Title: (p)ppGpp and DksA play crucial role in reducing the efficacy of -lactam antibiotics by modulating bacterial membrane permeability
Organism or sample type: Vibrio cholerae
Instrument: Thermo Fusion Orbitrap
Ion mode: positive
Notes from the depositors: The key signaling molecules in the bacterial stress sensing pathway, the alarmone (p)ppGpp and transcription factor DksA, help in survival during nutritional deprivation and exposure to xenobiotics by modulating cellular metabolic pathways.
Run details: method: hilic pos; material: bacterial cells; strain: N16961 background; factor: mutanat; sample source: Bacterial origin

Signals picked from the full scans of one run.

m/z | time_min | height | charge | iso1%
304.3000 | 0.16 | 1.2e4 | - | -
967.1779 | 0.16 | 7.2e3 | - | -
827.6245 | 0.16 | 6.3e3 | - | -
526.4316 | 0.16 | 5.5e3 | - | -
189.8900 | 0.16 | 5.2e3 | - | -
72.0809 | 0.16 | 5.0e3 | - | -
376.2596 | 0.19 | 5.0e4 | 1 | 21
846.5568 | 0.22 | 4.5e3 | - | -
268.1040 | 0.28 | 4.4e3 | - | -
123.0918 | 0.31 | 4.9e3 | - | -
269.2112 | 0.43 | 4.8e3 | - | -
205.0859 | 0.43 | 4.7e3 | - | -
532.4395 | 0.43 | 4.4e3 | - | -
314.7988 | 0.46 | 5.7e3 | - | -
779.8495 | 0.46 | 4.7e3 | - | -
199.2057 | 0.49 | 6.9e3 | - | -
101.0962 | 0.49 | 4.7e3 | - | -
886.5915 | 0.49 | 4.6e3 | - | -
112.0758 | 0.49 | 4.5e3 | - | -
394.3468 | 0.52 | 5.2e3 | - | -
310.8473 | 0.52 | 5.1e3 | - | -
293.1748 | 0.55 | 6.6e3 | - | -
444.4049 | 0.55 | 4.7e3 | - | -
306.2721 | 0.55 | 4.7e3 | - | -
372.3190 | 0.58 | 5.0e3 | - | -
131.0816 | 0.58 | 4.8e3 | - | -
331.7619 | 0.58 | 4.6e3 | - | -
409.2716 | 0.60 | 6.6e3 | - | -
553.3690 | 0.60 | 5.6e3 | - | -
451.1730 | 0.60 | 5.5e3 | - | -
343.2245 | 0.60 | 4.9e3 | - | -
813.7197 | 0.60 | 4.8e3 | - | -
429.2404 | 0.60 | 4.6e3 | - | -
405.6944 | 0.63 | 5.7e3 | - | -
257.2476 | 0.63 | 4.8e3 | - | -
566.4779 | 0.63 | 4.6e3 | - | -
124.9227 | 0.66 | 5.2e3 | - | -
235.1904 | 0.66 | 4.9e3 | - | -
263.2491 | 0.66 | 4.6e3 | - | -
915.3368 | 0.69 | 5.5e3 | - | -
427.3784 | 0.69 | 5.4e3 | - | -
819.3630 | 0.69 | 5.3e3 | - | -
306.3004 | 0.69 | 4.9e3 | - | -
388.3423 | 0.69 | 4.9e3 | - | -
184.1808 | 0.69 | 4.4e3 | - | -
153.1274 | 0.69 | 4.4e3 | - | -
338.3418 | 0.72 | 5.9e3 | - | -
217.1071 | 0.75 | 5.5e3 | - | -
721.3935 | 0.78 | 6.4e3 | - | -
107.0704 | 0.84 | 6.4e3 | - | -
419.1244 | 0.87 | 5.0e4 | - | -
655.3162 | 0.90 | 5.6e4 | - | -
357.2403 | 0.90 | 5.5e4 | - | -
406.2338 | 0.90 | 4.3e4 | - | -
401.2666 | 0.90 | 3.9e4 | - | -
583.3044 | 0.90 | 3.9e4 | 1 | 40
363.3104 | 0.90 | 3.2e4 | - | -
465.2287 | 0.90 | 2.7e4 | - | -
563.2074 | 0.90 | 2.1e4 | - | -
347.3157 | 0.90 | 2.0e4 | - | -
687.4429 | 0.90 | 1.6e4 | - | -
508.3187 | 0.90 | 1.3e4 | - | -
539.2765 | 0.93 | 4.2e4 | - | -
708.5172 | 0.93 | 3.9e4 | - | -
732.5181 | 0.93 | 3.6e4 | - | -
813.5037 | 0.93 | 2.3e4 | - | -
490.3221 | 0.93 | 1.7e4 | - | -
750.5274 | 0.96 | 6.0e4 | - | -
706.5020 | 0.96 | 5.4e4 | 1 | 39
743.4838 | 0.96 | 5.3e4 | - | -
769.4989 | 0.96 | 4.4e4 | - | -
603.5351 | 0.96 | 4.1e4 | - | -
741.4667 | 0.96 | 3.0e4 | - | -
781.9816 | 0.99 | 3.9e4 | - | -
796.9872 | 0.99 | 2.5e4 | - | -
780.5382 | 0.99 | 1.9e4 | - | -
795.3977 | 1.02 | 1.7e4 | - | -
774.9704 | 1.02 | 1.3e4 | - | -
540.0286 | 1.05 | 5.4e4 | 3 | 154
401.2671 | 1.08 | 5.9e4 | - | -
489.3185 | 1.08 | 5.8e4 | - | -
689.9636 | 1.14 | 6.2e4 | - | -
531.2588 | 1.14 | 5.4e4 | - | -
446.2171 | 1.14 | 5.0e4 | - | -
598.3822 | 1.14 | 4.0e4 | - | -
548.3744 | 1.17 | 5.7e4 | 2 | 71
297.1332 | 1.17 | 4.2e4 | - | -
735.9848 | 1.17 | 3.1e4 | - | -
353.2224 | 1.17 | 2.9e4 | - | -
274.1650 | 1.17 | 2.1e4 | - | -
460.3114 | 1.17 | 1.9e4 | - | -
434.7802 | 1.20 | 6.1e4 | - | -
456.7932 | 1.20 | 6.0e4 | 2 | 53
813.5729 | 1.20 | 5.9e4 | - | -
689.9931 | 1.20 | 5.7e4 | - | -
524.3741 | 1.20 | 5.6e4 | 3 | 70
539.3839 | 1.20 | 5.3e4 | - | -
836.0879 | 1.20 | 4.6e4 | - | -
485.1571 | 1.20 | 4.5e4 | - | -
629.4010 | 1.20 | 3.6e4 | - | -
